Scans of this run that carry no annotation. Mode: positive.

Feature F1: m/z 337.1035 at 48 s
337.104 100
294.846 23
271.923 22
303.292 22
296.838 21
150.062 18
296.231 18
175.149 17
262.127 12

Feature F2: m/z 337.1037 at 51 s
337.104 100
259.113 22
263.124 19
226.993 16
225.114 15
305.201 15
283.133 15
295.256 14
246.900 14
205.990 13
335.217 13
231.178 12
127.890 10
292.128 7
302.769 5

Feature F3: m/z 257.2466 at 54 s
257.247 100
195.131 45
201.188 42
95.082 41
247.222 37
221.216 36
229.218 36
254.034 36
219.199 34
197.026 32
139.143 31
237.196 30
165.017 27
203.941 23
117.090 19
135.109 15

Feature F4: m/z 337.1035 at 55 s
337.106 100
313.203 41
319.300 35
335.206 34
335.246 28
335.151 26
87.121 26
154.951 26
206.193 23
141.020 22
83.895 21

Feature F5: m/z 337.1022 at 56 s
337.103 100
293.190 12
244.993 11
334.678 10
267.888 9
273.013 9
279.161 9
209.194 9
140.098 9
212.195 8
332.051 8
299.123 8
311.194 8
207.137 7
285.169 7
309.199 7
313.145 7
255.098 7
299.853 6
303.174 6
232.897 5
333.278 5

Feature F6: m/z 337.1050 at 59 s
337.104 100
209.070 13
236.963 12
319.172 11
209.234 11
245.068 10
335.261 10
295.194 10
233.067 9
238.882 9
273.941 9
275.261 9
169.856 9
271.952 9
167.115 9
311.183 9
244.874 8
225.105 8
155.035 8
189.832 7
223.100 6
335.232 6

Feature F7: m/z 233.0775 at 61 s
233.079 100
187.121 53
194.112 45
215.020 45
179.005 42
217.106 42
145.017 41
189.038 41
189.999 41
221.074 37
121.841 36
105.030 33
164.991 33
212.996 31
122.079 31
185.066 26
200.058 26
231.011 22
162.168 17
134.954 16
163.077 14
177.963 13

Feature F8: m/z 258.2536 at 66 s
220.213 100
256.255 94
123.895 88
131.099 84
145.120 84
229.236 76
190.974 69
201.177 67
161.093 63
239.125 63
128.946 59
136.919 59
229.215 49
159.136 31
215.198 24
193.189 16
200.957 12

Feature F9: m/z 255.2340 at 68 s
231.032 100
237.175 90
219.222 86
239.156 71
253.160 59
238.817 54
253.134 46
237.202 41

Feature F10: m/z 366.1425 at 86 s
143.916 100
243.096 98
166.100 92
82.957 88
119.857 84
318.966 76
281.172 73
100.120 63
166.051 61
361.199 49
169.973 12

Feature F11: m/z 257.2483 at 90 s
257.247 100
167.149 84
173.976 43
95.086 40
133.080 40
230.213 39
125.074 38
219.942 34
153.000 32
219.202 30
229.212 28
161.194 27
107.082 25
141.951 22
214.856 10

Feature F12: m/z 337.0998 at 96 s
337.104 100
268.024 19
186.909 12
294.231 12
202.903 12
299.277 8
335.166 8
308.709 6
279.111 3

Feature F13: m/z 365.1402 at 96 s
365.135 100
341.246 16
285.176 14
314.037 14
186.947 13
273.974 13
273.092 12
317.886 12
152.842 11
97.965 11
293.061 10
236.749 9
363.332 8
209.957 6

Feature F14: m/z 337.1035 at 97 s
337.104 100
322.023 11
238.916 10
315.163 9
333.194 8
182.196 7
146.977 7
223.094 7
297.246 7
197.236 7
281.167 7
335.206 6
317.305 6
334.842 6
247.119 6
281.010 6
335.141 5
272.149 5
262.998 2

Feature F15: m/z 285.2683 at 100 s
281.293 100
109.097 92
230.219 86
151.022 75
173.150 75
219.215 73
257.245 73
265.032 73
137.136 70
151.151 70
172.993 70
111.118 68
283.264 68
172.138 67
201.185 67
283.146 62
265.249 59
167.140 57
154.124 54
275.264 54
169.923 52
268.155 52

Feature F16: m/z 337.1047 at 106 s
337.103 100
207.111 12
267.161 11
241.080 10
270.899 10
307.245 10
240.117 10
133.177 9
231.928 9
302.163 9
201.914 8
313.205 8
212.204 8
335.122 8
253.086 8
275.194 7
296.214 7
313.381 7
203.027 7
295.132 5
296.132 5
264.064 5

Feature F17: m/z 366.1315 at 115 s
320.935 100
344.725 89
141.162 79
153.996 72
319.656 72
161.098 70
347.324 68
195.918 65
233.751 58
326.140 58
192.910 56
361.010 33
364.365 33
363.658 26

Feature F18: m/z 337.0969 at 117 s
311.201 100
105.069 94
204.226 94
311.043 92
323.199 79
327.803 75
314.351 69
334.802 63
275.238 60
143.883 58
208.958 50
241.167 42
311.127 23

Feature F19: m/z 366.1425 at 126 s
366.143 100
197.924 90
330.037 75
364.395 65
306.858 58
355.709 57
283.135 55
275.148 53
281.173 52
319.154 52
240.891 38
161.912 27
272.103 20

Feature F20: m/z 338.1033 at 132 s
252.090 100
297.147 88
319.222 81
273.711 76
289.924 76
295.023 75
169.086 73
336.224 44
329.195 41
190.793 39
335.935 37

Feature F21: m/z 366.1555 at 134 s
280.706 100
192.960 85
268.093 83
160.207 73
272.218 71
254.072 69
306.238 69
325.152 69
324.154 67
346.175 62
361.203 31

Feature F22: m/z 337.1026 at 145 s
337.104 100
301.872 10
187.882 10
246.991 10
255.117 9
178.957 9
270.788 9
232.836 8
314.150 8
335.137 8
267.002 7
182.912 6
335.220 6
316.174 6
296.149 6
317.205 6
335.282 5
229.073 4
295.163 4
209.067 4
243.127 4
113.971 3

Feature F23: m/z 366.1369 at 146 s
366.142 100
364.224 35
316.872 34
356.859 32
286.141 30
307.151 28
282.888 26
210.069 25
249.053 24
327.032 24
283.179 23
324.162 23
359.250 23
254.133 22
261.808 21
299.150 21
305.243 21
256.872 19
281.176 17
295.191 15
286.292 14
305.139 13

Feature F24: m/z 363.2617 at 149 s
164.076 100
267.061 79
262.082 75
147.006 72
310.015 72
312.906 72
323.117 67
281.113 63
347.131 63
307.260 60
111.077 58
232.074 54
288.935 49
265.145 42
259.918 32
333.786 16
345.084 16

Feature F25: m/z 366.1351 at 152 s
241.188 100
155.156 87
301.171 84
300.159 78
221.095 71
309.146 71
349.323 71
244.146 65
307.825 65
308.251 64
317.858 60
282.152 56
302.821 55
137.052 53
304.096 51
325.163 29

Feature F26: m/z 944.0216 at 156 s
691.888 100
791.448 67
530.160 65
313.075 62
178.987 61
699.458 56
760.463 52
295.181 50
942.093 50
315.011 48
931.311 33
842.060 30

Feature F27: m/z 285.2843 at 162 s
243.232 100
283.153 55
244.996 54
215.192 52
239.148 52
257.255 49
169.187 47
199.206 45
283.109 44
204.163 41
257.233 35
263.004 33
267.194 31
201.098 29
195.153 28
248.099 27
270.225 22
283.186 14

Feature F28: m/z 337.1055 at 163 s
337.105 100
296.036 12
271.162 11
308.909 10
258.213 10
271.827 10
295.185 9
311.180 9
220.781 9
307.829 9
158.963 9
211.023 9
275.076 9
217.784 8
174.952 8
259.081 8
270.140 8
203.146 8
276.845 7
221.035 7
275.287 7
275.852 7

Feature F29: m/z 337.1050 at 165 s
337.104 100
181.051 7
290.948 7
275.171 7
104.084 7
189.876 7
273.108 6
257.245 6
244.996 6
275.208 6
314.136 6
328.845 6
335.257 6
209.035 6
297.922 6
313.103 5
335.217 5
132.986 5
135.051 5
158.897 5
318.795 5
329.188 5

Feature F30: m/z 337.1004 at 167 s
226.116 100
242.033 98
284.984 98
280.010 85
320.023 73
314.143 71
334.216 71
267.058 69
277.942 69
335.126 56
299.030 54
323.232 54
156.942 50
280.140 31
280.203 29

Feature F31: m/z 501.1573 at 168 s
501.162 100
220.914 38
124.961 33
336.045 32
160.881 31
239.134 30
338.095 29
209.266 27
426.306 24
342.825 23
148.858 5
257.118 5
279.957 5

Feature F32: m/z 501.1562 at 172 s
501.156 100
324.055 43
151.044 40
373.132 35
436.167 35
426.938 33
239.060 31
330.999 29
385.216 18
269.123 16
372.682 7

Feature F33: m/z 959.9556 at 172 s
959.963 100
601.896 36
895.932 36
883.625 36
643.475 30
603.088 26
787.868 25
729.031 24
786.544 24
781.974 23
906.118 23
574.790 23
702.899 23
718.136 22
842.522 22
869.975 22
945.535 22
819.116 20
791.850 19
958.005 18
765.443 12
949.799 9

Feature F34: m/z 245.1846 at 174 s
144.000 100
231.768 97
204.132 88
183.133 85
205.137 85
243.223 78
187.975 76
227.155 74
229.224 74
103.077 72
243.292 71
209.156 45
243.130 43
153.086 34
135.049 26
204.186 19

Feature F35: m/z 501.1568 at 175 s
501.156 100
244.985 13
410.276 12
268.057 11
424.831 10
389.050 10
411.296 10
153.054 9
311.197 9
437.981 9
472.993 8
487.100 7
370.798 7
451.526 7
497.509 7
302.156 7
397.203 7
324.270 6
303.323 6
447.197 6
499.166 6
259.972 6

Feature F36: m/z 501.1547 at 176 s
501.154 100
288.202 17
495.974 16
315.167 16
354.981 14
248.005 13
470.145 13
337.093 13
195.145 11
197.015 11
226.912 11
295.198 11
365.125 11
373.075 11
410.982 11
418.847 11
463.321 11
347.109 11
449.089 10
113.995 10
414.783 10
315.372 9

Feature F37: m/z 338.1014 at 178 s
93.069 100
275.172 84
290.979 79
297.215 76
282.711 75
177.857 73
263.169 70
218.951 63
264.333 63
166.054 59
293.177 59
240.080 52
196.945 51
295.078 43
332.225 40
218.972 38
177.154 35
83.957 27

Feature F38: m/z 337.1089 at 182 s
337.104 100
298.056 12
283.112 11
223.121 11
222.755 11
257.114 11
335.220 10
166.085 9
271.145 9
276.008 9
319.094 9
125.975 9
303.094 9
335.141 9
290.087 8
335.257 8
227.170 8
265.009 8
296.838 8
169.019 8
235.064 7
296.118 6

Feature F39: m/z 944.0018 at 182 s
943.994 100
383.199 33
697.191 33
483.159 30
838.702 30
283.156 28
644.430 28
370.921 27
611.215 24
869.395 24
779.844 23
933.541 23
926.076 22
712.680 19
804.695 15
816.464 15
921.962 12
837.296 11
795.900 10
558.658 4

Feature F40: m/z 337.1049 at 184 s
337.105 100
273.925 11
165.175 9
311.201 9
87.918 9
120.079 9
220.016 9
129.072 7
261.161 7
104.877 7
307.190 7
227.206 6
289.928 6
333.412 6
293.173 6
252.998 5
335.232 5

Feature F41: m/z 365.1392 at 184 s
365.136 100
323.937 10
100.968 9
247.160 7
282.935 7
346.238 6
257.150 6
160.878 6
247.075 6
284.947 5
290.979 5
199.043 5
319.137 4
296.022 4

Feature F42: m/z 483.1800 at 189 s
483.183 100
350.041 25
245.735 23
276.991 21
421.147 19
277.034 18
356.145 17
247.088 17
315.121 17
368.090 16
375.111 14
209.027 14
356.878 13
444.113 13
481.245 13
477.219 12
450.778 12
480.420 12
401.172 11
478.250 11
181.057 9
438.452 8

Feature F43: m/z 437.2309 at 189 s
437.237 100
403.119 47
296.063 43
325.720 42
154.040 38
232.144 32
321.220 29
250.075 26
317.191 26
435.237 23
341.231 20
353.292 17
229.251 14

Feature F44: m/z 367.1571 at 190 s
365.136 100
102.081 17
283.166 16
316.886 15
296.368 15
305.138 15
351.178 12
311.165 12
195.072 11
294.176 10
340.151 10
357.381 10
283.122 6
239.282 5
363.051 4

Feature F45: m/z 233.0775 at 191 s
233.076 100
178.918 48
135.054 45
158.923 42
191.938 41
231.099 39
231.135 39
157.101 34
209.058 33
212.146 33
194.967 26
193.134 25
231.017 24
135.908 18

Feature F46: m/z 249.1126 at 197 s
135.048 100
163.978 85
133.078 71
232.909 66
141.068 63
187.070 55
166.996 53
221.124 53
159.086 49
109.064 47
233.219 45
121.060 41
211.063 41
247.138 36

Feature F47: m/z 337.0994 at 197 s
293.030 100
178.075 87
195.017 84
335.220 82
278.131 74
305.100 73
94.045 71
190.933 71
155.144 65
175.020 65
121.100 63
193.885 63
160.987 60
294.121 58
193.087 50
300.266 44

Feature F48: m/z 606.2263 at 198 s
603.264 100
526.518 98
337.109 89
536.628 89
497.114 74
490.863 70
509.716 69
604.320 67
603.161 64
161.055 62
500.043 62
478.768 61
604.223 59
307.151 57
295.954 52
338.131 52
373.098 52
523.768 49
606.220 48
444.936 44
493.928 44
369.152 43

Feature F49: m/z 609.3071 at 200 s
609.310 100
600.842 38
277.222 37
341.209 35
416.264 34
440.070 33
495.247 33
329.137 32
307.350 32
544.424 32
267.012 31
231.120 30
113.095 30
193.990 29
309.941 28
501.218 27
594.152 27
273.000 26
268.161 26
323.178 26
390.114 26
263.120 25

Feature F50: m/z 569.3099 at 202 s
567.324 100
468.546 85
205.049 79
323.153 75
567.793 71
181.054 67
338.103 65
360.259 65
509.114 65
297.130 64
475.282 64
546.024 64
541.643 63
405.161 60
487.132 60
552.536 60
314.122 58
388.015 58
471.104 57
129.048 54
349.189 54
437.112 54

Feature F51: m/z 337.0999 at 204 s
337.104 100
299.174 13
234.985 12
249.110 11
134.986 10
285.717 10
215.061 10
299.040 9
191.983 9
335.146 8
296.146 8
331.227 8
322.127 8
335.305 8
276.233 7
327.900 7
335.223 7
297.150 7
304.704 6
233.854 5
180.813 4

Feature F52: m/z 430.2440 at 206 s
430.241 100
216.123 55
428.175 36
399.225 35
374.753 34
340.897 30
428.227 30
386.041 29
255.171 29
369.240 29
109.026 28
418.709 28
427.214 27
115.036 27
365.140 27
203.087 26
302.167 26
256.894 25
348.108 25
313.022 25
407.821 25
204.021 24

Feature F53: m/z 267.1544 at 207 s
267.155 100
265.138 18
141.044 17
78.907 17
137.127 15
79.036 13
95.083 13
192.988 13
242.873 13
249.118 12
209.007 12
180.952 11
233.070 11
249.248 10
199.906 10
265.174 9
103.051 9
195.178 9
237.859 9
205.094 8
229.221 8
174.184 7

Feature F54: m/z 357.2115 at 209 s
357.211 100
355.300 35
243.133 34
251.153 33
303.333 33
274.146 32
227.065 31
250.158 31
216.118 30
151.012 27
204.886 27
227.182 26
305.073 26
349.181 26
270.981 25
320.186 25
341.179 25
349.732 24
339.179 23
339.065 23
337.312 21
133.106 21

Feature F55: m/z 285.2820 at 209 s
283.121 100
197.012 92
257.254 90
137.134 86
243.229 84
263.010 80
208.978 75
211.034 69
147.073 65
265.074 65
192.932 59
267.168 57
251.137 33

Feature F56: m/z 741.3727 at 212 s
741.383 100
712.865 18
406.339 17
317.088 15
205.083 13
440.150 13
571.265 13
638.748 13
351.193 12
481.882 11
365.178 10
699.947 10
365.133 9
603.196 9
654.264 9
688.776 9
546.098 9
737.871 9
647.131 8
597.611 8
386.831 8
651.046 8

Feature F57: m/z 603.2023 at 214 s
603.202 100
315.166 21
103.066 21
600.192 20
458.761 20
459.153 20
198.086 18
363.669 18
355.007 17
534.913 17
561.143 16
339.160 16
251.998 15
234.186 14
267.080 14
396.041 14
412.269 14
542.304 14
263.081 13
464.714 13
483.128 13
496.177 13

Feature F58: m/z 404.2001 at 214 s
404.199 100
343.104 17
343.156 17
267.093 16
393.712 15
272.155 15
357.701 14
401.319 14
401.721 14
383.226 13
259.167 13
393.198 13
381.090 12
402.217 12
133.085 12
384.154 11
348.140 11
218.089 11
311.137 10
401.203 9
287.145 8
84.942 8

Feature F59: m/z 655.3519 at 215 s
655.352 100
652.859 51
175.036 47
653.149 45
572.854 44
582.186 42
575.205 41
520.407 37
622.698 37
384.189 36
612.051 35
281.143 32
549.176 30
653.383 28
403.055 27
545.079 27
545.186 24
257.018 23
641.250 23
493.185 23
439.064 22
652.737 21

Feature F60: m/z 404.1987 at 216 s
404.197 100
401.734 21
402.344 20
384.357 19
249.116 18
272.155 18
138.058 17
393.202 16
305.785 15
319.083 15
382.681 15
393.712 15
299.146 14
337.206 14
402.133 13
294.060 13
195.061 13
249.163 13
216.072 12
274.149 12
226.924 11
337.100 11

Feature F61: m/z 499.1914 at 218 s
499.194 100
318.309 25
496.255 25
473.920 25
284.175 24
455.013 22
365.136 19
439.119 19
497.159 19
126.085 18
247.047 18
459.819 18
205.080 16
331.181 16
497.074 15
456.050 14
291.125 14
463.214 12

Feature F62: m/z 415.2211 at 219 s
415.216 100
413.268 39
210.121 38
117.114 33
300.163 31
216.977 30
315.693 28
230.113 26
341.176 24
235.134 23
347.183 23
318.667 22
413.301 21
163.072 19
301.143 18
356.160 18
391.193 18
393.203 17
170.100 16
354.041 16
372.191 15
377.091 15

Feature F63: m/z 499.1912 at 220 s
499.194 100
392.047 36
347.009 31
452.185 29
289.044 29
169.027 28
372.248 28
496.124 28
162.064 27
246.981 27
342.198 27
393.084 27
473.907 27
331.206 25
425.135 25
285.001 24
387.230 24
405.721 23
430.016 23
451.162 23
497.238 23
275.125 22

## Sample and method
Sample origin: Homo sapiens
Mass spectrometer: maXis
Study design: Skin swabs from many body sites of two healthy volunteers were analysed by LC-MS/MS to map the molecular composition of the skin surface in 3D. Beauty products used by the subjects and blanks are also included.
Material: skin swab
Extract: ethanol-water (1:1)
Method: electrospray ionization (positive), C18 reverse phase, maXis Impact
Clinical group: healthy
Study: 3D molecular analysis of skin surface -man -Woman. MS/MS Data
